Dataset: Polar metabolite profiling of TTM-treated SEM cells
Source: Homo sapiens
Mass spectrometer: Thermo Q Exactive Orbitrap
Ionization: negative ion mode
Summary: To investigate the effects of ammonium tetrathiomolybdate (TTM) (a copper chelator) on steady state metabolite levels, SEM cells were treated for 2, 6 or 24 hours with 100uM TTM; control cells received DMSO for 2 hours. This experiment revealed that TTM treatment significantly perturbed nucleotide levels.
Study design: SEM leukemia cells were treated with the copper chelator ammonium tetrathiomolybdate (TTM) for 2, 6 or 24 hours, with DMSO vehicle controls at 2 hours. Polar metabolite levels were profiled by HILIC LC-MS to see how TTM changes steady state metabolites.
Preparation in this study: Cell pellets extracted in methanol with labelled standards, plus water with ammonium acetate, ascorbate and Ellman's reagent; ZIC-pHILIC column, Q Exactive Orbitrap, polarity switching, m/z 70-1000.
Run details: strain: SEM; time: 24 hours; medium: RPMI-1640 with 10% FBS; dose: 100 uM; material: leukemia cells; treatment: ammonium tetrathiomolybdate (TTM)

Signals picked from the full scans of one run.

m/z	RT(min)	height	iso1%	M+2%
119.035	6.63	1.6e7	4	14
152.035	6.63	1.5e7	9	-
193.035	6.63	1.1e7	7	-
258.061	6.63	6.0e6	10	-
275.040	6.63	5.5e6	11	-
177.040	6.63	5.2e6	8	-
161.009	6.67	1.7e7	-	-
89.024	6.69	6.9e7	3	-
790.940	6.69	1.8e7	37	23
199.024	6.71	2.1e7	9	-
159.010	6.71	1.3e7	-	-
207.051	6.71	1.1e7	8	-
217.035	6.71	5.9e6	-	-
187.024	6.71	4.2e6	-	-
293.051	6.73	5.0e7	11	2
265.056	6.73	5.5e6	10	-
173.026	6.73	5.4e6	-	-
203.036	6.73	4.5e6	-	-
75.009	6.79	1.4e8	3	1
75.009	6.81	1.4e8	3	1
159.010	6.81	7.5e7	5	71
99.009	6.81	2.3e7	5	4
158.014	6.81	1.8e7	7	19
105.019	6.81	4.9e6	-	-
245.010	6.81	4.9e6	8	-
331.011	6.82	9.4e6	12	-
94.980	6.82	6.3e6	-	-
192.051	6.84	3.0e7	7	1
362.053	6.84	4.7e6	-	-
138.986	6.90	6.0e6	-	-
129.019	6.94	5.2e6	-	-
790.940	6.96	5.7e6	37	-
191.019	7.00	9.1e6	6	-
129.019	7.00	6.5e6	5	-
323.062	7.02	7.5e6	11	-
171.041	7.02	5.0e6	6	-
261.061	7.02	4.8e6	11	-
233.030	7.02	4.3e6	11	-
257.981	7.06	5.7e7	14	9
350.975	7.06	9.7e6	17	-
152.988	7.06	8.1e6	-	-
169.991	7.06	7.5e6	-	-
138.986	7.06	7.4e6	-	-
790.940	7.06	5.5e6	-	-
229.986	7.06	4.7e6	-	-
128.035	7.08	6.0e6	6	-
114.056	7.09	9.4e6	5	-
289.028	7.11	4.0e6	15	-
231.050	7.13	5.5e6	-	-
213.040	7.13	3.7e6	9	-
94.980	7.15	7.5e6	-	-
105.019	7.17	6.8e7	-	-
173.009	7.17	2.5e7	7	1
333.018	7.17	9.5e6	16	6
249.042	7.17	3.6e6	-	-
189.021	7.19	2.8e7	5	-
188.024	7.19	6.2e6	-	-
277.037	7.19	5.0e6	11	-
257.981	7.25	2.7e7	-	-
790.940	7.25	6.4e6	-	-
259.984	7.25	5.5e6	-	-
105.019	7.31	1.6e9	4	-
105.019	7.38	1.7e9	-	-
219.031	7.38	5.3e8	7	2
218.035	7.38	1.3e8	-	-
253.002	7.38	6.3e7	5	4
341.018	7.38	3.0e7	12	3
107.023	7.38	1.7e7	3	-
234.991	7.38	9.5e6	-	-
119.035	7.38	7.9e6	-	-
75.009	7.40	1.6e7	-	-
165.040	7.48	1.0e7	-	-
330.979	7.48	4.8e6	-	-
192.051	7.56	1.7e7	-	-
215.019	7.56	5.2e6	-	-
105.023	7.56	5.1e6	-	-
189.021	7.57	2.3e7	6	1
106.023	7.57	1.9e7	-	-
127.003	7.57	1.3e7	7	-
170.993	7.57	1.1e7	8	-
135.030	7.57	9.6e6	-	-
306.063	7.57	6.9e6	-	-
188.024	7.57	5.5e6	-	-
135.030	7.63	6.0e7	-	-
304.048	7.63	9.4e6	20	-
403.060	7.63	5.7e6	-	-
381.078	7.63	3.7e6	-	-
190.035	7.65	5.8e7	-	-
88.004	7.65	7.9e6	-	-
154.014	7.65	3.6e6	-	-
130.014	7.67	5.1e7	4	1
257.981	7.67	3.1e7	13	10
350.975	7.67	6.1e6	-	-
152.989	7.67	4.9e6	-	-
169.991	7.67	4.6e6	-	-
138.986	7.67	4.2e6	-	-
275.021	7.67	4.0e6	-	-
94.980	7.69	8.4e6	-	-
305.068	7.69	5.3e6	9	-
131.035	7.71	5.9e6	-	-
191.039	7.71	4.3e6	23	-
88.004	7.75	1.6e7	2	-
127.003	7.75	8.2e6	-	-
283.012	7.75	5.6e6	10	-
334.058	7.75	5.0e6	-	-
335.078	7.75	4.1e6	-	-
249.042	7.77	1.5e8	8	2
248.045	7.77	3.8e7	9	31
336.074	7.77	6.5e6	15	-
366.085	7.79	5.8e6	15	-
222.061	7.81	2.3e7	8	-
201.040	7.81	1.4e7	9	-
94.980	7.81	1.0e7	-	-
402.991	7.81	8.6e6	20	-
229.958	7.81	6.1e6	9	-
394.079	7.82	5.0e6	15	-
291.071	7.82	4.0e6	-	-
394.965	7.88	6.7e8	16	8
163.024	7.88	3.9e8	-	-
257.981	7.88	9.1e7	14	19
277.037	7.88	8.9e7	9	-
306.985	7.88	8.0e7	12	8
153.996	7.88	4.8e7	6	4
790.940	7.88	2.0e7	32	-
426.937	7.88	1.1e7	19	16
138.986	7.88	1.0e7	-	-
169.991	7.88	6.9e6	-	-
229.986	7.88	6.5e6	-	-
350.975	7.88	5.6e6	-	-
152.988	7.88	4.6e6	-	-
233.047	7.88	4.1e6	-	-
407.063	7.88	3.9e6	-	-
276.040	7.90	2.2e7	-	-
373.069	7.90	5.8e6	14	-
335.042	7.92	1.8e8	12	3
334.046	7.92	4.7e7	-	-
311.007	7.92	4.1e6	-	-
219.050	7.92	3.9e6	-	-
365.083	7.94	1.5e7	-	-
369.013	7.94	7.0e6	14	-
201.051	7.96	8.5e7	8	2
337.058	7.96	7.9e7	11	3
336.061	7.96	2.2e7	-	-
307.047	7.98	1.8e8	10	2
306.051	7.98	4.4e7	-	-
263.057	7.98	4.2e6	-	-
103.003	8.00	1.5e8	-	-
339.073	8.00	3.0e7	12	-
327.056	8.00	2.6e7	9	-
341.018	8.00	1.6e7	-	-
349.038	8.00	4.9e6	-	-
101.024	8.00	4.2e6	-	-
338.077	8.02	6.9e6	-	-
367.099	8.02	4.1e6	-	-
163.025	8.04	7.2e8	6	1
308.066	8.04	3.9e7	-	-
329.072	8.04	1.9e7	10	-
343.033	8.04	8.1e6	-	-
165.040	8.05	8.7e8	6	1
309.063	8.05	1.6e8	10	-
135.023	8.05	1.7e7	-	-
323.007	8.05	6.2e6	-	-
245.043	8.05	5.9e6	-	-
104.007	8.05	5.3e6	-	-
299.061	8.07	1.4e7	11	-
459.044	8.07	8.1e6	21	-
301.077	8.07	5.7e6	-	-
325.023	8.07	5.6e6	-	-
135.030	8.09	3.9e9	5	1
313.023	8.09	5.4e7	9	4
271.066	8.09	3.4e7	7	-
75.009	8.09	2.5e7	-	-
117.019	8.09	1.3e7	-	-
147.030	8.09	7.1e6	-	-
331.088	8.09	6.2e6	-	-
71.014	8.09	4.1e6	-	-
105.019	8.11	5.7e7	-	-
295.012	8.11	2.0e7	6	-
89.024	8.11	1.3e7	-	-
135.034	8.13	2.1e7	-	-
431.049	8.13	1.7e7	16	-
391.000	8.13	5.3e6	-	-
135.071	8.13	4.5e6	-	-
279.052	8.15	8.0e8	9	2
278.056	8.15	2.0e8	-	-
96.969	8.17	8.1e6	-	-
207.051	8.17	4.5e6	-	-
96.970	8.25	1.7e7	-	-
321.082	8.28	6.3e6	13	-
335.042	8.30	1.1e8	12	2
334.046	8.30	2.5e7	-	-
363.037	8.30	1.3e7	8	-
197.808	8.30	1.1e7	-	-
277.037	8.30	9.4e6	-	-
195.810	8.30	7.2e6	-	-
199.804	8.30	5.4e6	-	-
160.842	8.30	4.7e6	-	-
162.839	8.30	4.5e6	-	-
191.019	8.32	7.8e7	8	1
129.019	8.32	7.7e7	5	1
355.051	8.32	7.3e6	14	-
98.967	8.32	7.3e6	-	-
85.029	8.32	4.8e6	-	-
357.067	8.32	4.3e6	-	-
96.970	8.34	2.1e7	-	-
383.046	8.34	1.9e7	12	4
391.032	8.36	6.2e6	12	-
182.045	8.38	4.0e6	-	-
319.067	8.42	4.5e6	-	-
137.034	8.46	1.3e7	-	-
135.025	8.46	6.4e6	-	-
231.050	8.50	1.3e7	11	-
197.808	8.50	7.8e6	-	-
195.810	8.50	5.6e6	-	-
199.805	8.50	3.6e6	-	-
305.051	8.55	5.9e6	-	-
105.019	8.57	2.0e7	-	-
308.067	8.59	4.0e7	-	-
336.062	8.59	7.2e6	6	45
237.061	8.63	9.4e6	-	-
371.019	8.65	4.8e7	14	4
337.058	8.65	3.0e7	-	-
129.019	8.65	2.4e7	-	-
365.053	8.65	2.1e7	13	4
193.035	8.65	1.1e7	7	-
94.980	8.65	8.7e6	-	-
165.034	8.65	7.0e6	-	-
364.056	8.65	4.6e6	-	-
223.045	8.65	3.9e6	-	-
357.067	8.65	3.9e6	12	-
339.074	8.67	4.5e8	11	3
338.077	8.67	1.1e8	-	-
196.025	8.67	2.2e7	9	-
355.034	8.67	3.6e6	-	-
165.040	8.69	1.2e9	5	1
373.044	8.69	4.8e6	12	-
353.070	8.69	3.8e6	15	-
331.087	8.71	1.8e7	10	3
166.998	8.71	4.5e6	13	-
367.068	8.71	3.8e6	15	-
309.915	8.74	9.5e6	-	-
331.071	8.84	2.4e7	12	-
115.003	8.86	5.4e6	-	-
124.007	8.94	5.7e6	-	-
293.051	8.99	4.3e7	10	-
217.046	9.03	1.6e7	8	-
124.007	9.05	1.4e7	3	5
145.062	9.05	1.1e7	5	-
217.035	9.05	9.9e6	8	-
467.084	9.05	7.5e6	17	4
349.077	9.11	5.8e7	15	-
235.045	9.15	5.9e6	-	-
409.098	9.19	3.6e7	17	3
94.980	9.19	1.5e7	-	-
200.056	9.19	4.3e6	-	-
279.052	9.24	1.5e7	8	-
278.056	9.24	3.6e6	-	-
379.088	9.26	7.5e7	-	-
245.030	9.26	5.5e6	10	-
133.014	9.26	4.3e6	5	-
161.045	9.26	4.1e6	-	-
165.040	9.34	5.0e7	-	-
257.981	9.34	1.6e7	-	-
163.025	9.34	1.3e7	-	-
394.965	9.38	2.1e8	17	8
279.052	9.38	3.8e7	-	-
306.985	9.38	2.7e7	12	8
309.063	9.38	2.2e7	10	-
278.056	9.38	8.9e6	-	-
308.067	9.38	4.7e6	-	-
426.937	9.38	3.9e6	-	-
313.023	9.38	3.8e6	-	-
380.091	9.44	1.2e7	-	-
177.040	9.44	6.8e6	6	-
226.035	9.44	5.4e6	9	-
211.024	9.44	4.8e6	11	-
244.046	9.44	4.5e6	9	-
351.093	9.44	3.7e6	17	-
255.014	9.46	9.9e6	11	-
323.062	9.46	9.4e6	-	-
277.056	9.46	7.3e6	-	-
305.051	9.48	8.7e6	-	-
304.067	9.50	4.2e6	13	-
199.024	9.50	3.8e6	-	-
326.051	9.50	3.8e6	16	-
146.046	9.51	5.4e7	6	1
203.019	9.51	1.0e7	9	-
198.040	9.51	3.6e6	10	-
128.035	9.53	8.7e6	6	-
104.035	9.53	3.9e6	-	-
207.051	9.57	1.0e7	9	-
275.040	9.59	1.4e7	11	-
197.009	9.59	6.3e6	8	-
319.067	9.59	4.5e6	14	-
174.040	9.61	2.4e7	7	-
257.981	9.61	3.7e6	-	-
279.052	9.63	2.8e7	-	-
153.997	9.63	2.2e7	-	-
165.040	9.63	1.8e7	-	-
309.063	9.63	9.8e6	12	-
278.056	9.63	6.8e6	-	-
247.045	9.65	1.4e7	9	18
134.046	9.65	1.0e7	5	-
229.035	9.65	6.2e6	11	-
201.040	9.71	3.7e7	9	1
333.046	9.73	1.6e7	13	-
503.054	9.75	5.8e7	19	7
153.997	9.75	3.0e7	6	4
304.060	9.75	1.7e7	11	2
265.056	9.75	1.2e7	9	-
506.057	9.75	6.4e6	17	8
75.009	9.76	5.8e7	3	-
335.042	9.78	4.3e6	14	-
391.032	9.80	4.7e6	14	-
75.009	9.82	6.2e7	2	1
191.019	9.82	3.7e7	7	1
171.006	9.84	5.3e6	-	-
212.020	9.88	1.3e7	9	-
187.024	9.88	8.3e6	8	-
364.069	9.88	5.4e6	28	5
221.030	9.90	4.5e6	8	-
141.019	9.90	4.3e6	7	-
304.067	9.90	4.0e6	14	-
163.024	9.92	1.6e7	-	-
274.056	9.94	2.1e7	11	2
277.943	9.96	8.4e6	8	11
164.056	9.99	5.2e7	-	-
133.014	9.99	3.9e6	-	-
606.074	10.01	6.2e6	21	4
320.062	10.01	5.3e6	22	-
135.030	10.03	1.8e7	-	-
261.061	10.03	1.6e7	12	2
291.035	10.03	5.9e6	10	-
117.019	10.05	1.5e7	4	-
89.024	10.05	7.0e6	-	-
182.009	10.05	4.1e6	11	-
163.025	10.09	7.7e7	5	1
231.050	10.17	4.6e7	10	1
147.030	10.17	1.5e7	6	-
335.061	10.17	5.3e6	13	-
157.014	10.19	6.6e6	8	-
173.009	10.21	3.7e6	8	-
177.040	10.23	3.6e6	7	-
281.051	10.24	7.1e6	10	3
145.014	10.26	6.8e6	5	-
325.077	10.28	1.4e7	13	3
163.024	10.32	7.1e7	-	-
207.014	10.32	6.5e7	7	-
75.009	10.32	2.9e7	-	-
105.019	10.32	2.0e7	-	-
415.036	10.32	2.0e7	15	5
423.022	10.32	1.8e7	14	4
422.026	10.32	4.5e6	-	-
279.052	10.34	6.6e6	-	-
215.019	10.40	6.0e6	11	-
171.030	10.42	1.5e7	7	-
242.030	10.42	8.5e6	10	-
205.035	10.42	5.8e6	8	-
105.019	10.46	4.6e7	-	-
307.067	10.46	5.0e6	-	-
133.014	10.50	1.8e7	-	-
103.003	10.50	1.4e7	3	-
153.997	10.50	1.3e7	-	-
175.024	10.52	5.3e6	8	-
115.003	10.52	4.6e6	-	-
187.024	10.53	7.0e6	8	-
234.061	10.53	6.3e6	9	-
394.965	10.59	1.3e8	15	8
321.027	10.59	2.3e7	8	-
306.985	10.59	1.6e7	12	8
351.037	10.59	1.1e7	10	-
165.040	10.59	8.7e6	-	-
257.981	10.59	7.8e6	-	-
307.047	10.59	6.8e6	-	-
278.056	10.59	6.1e6	-	-
320.030	10.59	5.5e6	-	-
355.015	10.59	4.3e6	13	-
277.037	10.59	4.1e6	-	-
105.019	10.61	1.4e8	3	1
363.001	10.61	8.1e7	11	3
163.025	10.61	7.2e7	-	-
362.005	10.61	2.0e7	-	-
115.003	10.61	1.2e7	5	-
349.022	10.61	1.2e7	12	3
133.014	10.63	1.3e8	5	1
177.004	10.63	2.4e7	5	2
319.011	10.63	1.6e7	9	3
193.035	10.63	7.3e6	8	-
318.015	10.63	4.1e6	-	-
236.041	10.67	4.6e6	6	-
192.051	10.69	1.4e7	6	-
422.038	10.69	5.3e6	-	-
179.056	10.71	1.5e7	6	-
505.988	10.71	1.4e7	12	3
170.993	10.71	8.5e6	7	-
321.046	10.71	4.1e6	12	-
393.067	10.75	7.1e6	16	-
217.035	10.80	3.9e7	9	-
311.061	10.80	1.9e7	12	3
119.035	10.80	8.2e6	6	-
